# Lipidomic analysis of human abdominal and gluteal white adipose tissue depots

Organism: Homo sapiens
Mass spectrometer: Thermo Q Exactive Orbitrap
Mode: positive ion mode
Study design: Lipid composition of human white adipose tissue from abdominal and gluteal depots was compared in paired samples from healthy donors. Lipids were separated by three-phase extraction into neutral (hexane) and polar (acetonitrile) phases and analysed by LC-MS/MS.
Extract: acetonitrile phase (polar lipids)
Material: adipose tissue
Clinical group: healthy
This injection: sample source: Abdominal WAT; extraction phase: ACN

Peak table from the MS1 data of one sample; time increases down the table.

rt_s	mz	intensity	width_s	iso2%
185	379.9174	7.0e4	99	-
187	333.3004	4.0e5	38	-
187	344.2287	1.0e5	128	-
187	352.8982	8.9e4	96	-
187	498.9024	7.9e4	80	-
187	373.9004	7.6e4	123	-
187	429.2622	7.2e4	46	-
187	476.3080	6.7e4	126	-
187	447.8449	5.6e4	115	-
187	586.5419	5.1e4	86	-
190	350.3271	6.0e5	38	-
190	395.4004	4.3e5	8	-
190	328.3580	2.9e5	19	-
190	262.8885	1.3e5	302	-
190	297.2793	9.5e4	22	-
190	456.2310	9.2e4	16	-
190	420.8860	8.5e4	72	-
190	358.8547	7.2e4	94	-
190	482.8564	6.9e4	118	-
190	489.3993	6.7e4	118	-
190	391.8302	6.5e4	107	-
190	712.0084	6.3e4	11	-
190	452.3383	6.1e4	35	-
190	426.8423	5.5e4	59	-
190	626.5365	5.3e4	35	-
190	460.2938	5.2e4	43	-
193	749.4015	2.8e5	16	-
193	360.3632	1.3e5	11	-
193	411.1727	1.2e5	56	-
193	334.3318	1.1e5	38	-
193	535.9033	7.7e4	72	-
193	317.8862	7.6e4	112	-
193	379.8567	7.1e4	120	-
193	398.3637	5.4e4	16	-
195	363.3110	5.9e5	11	-
195	371.1020	4.0e5	11	-
195	297.0831	3.8e5	11	-
195	518.3231	3.4e5	11	-
195	311.2564	2.2e5	56	-
195	384.3113	1.6e5	11	-
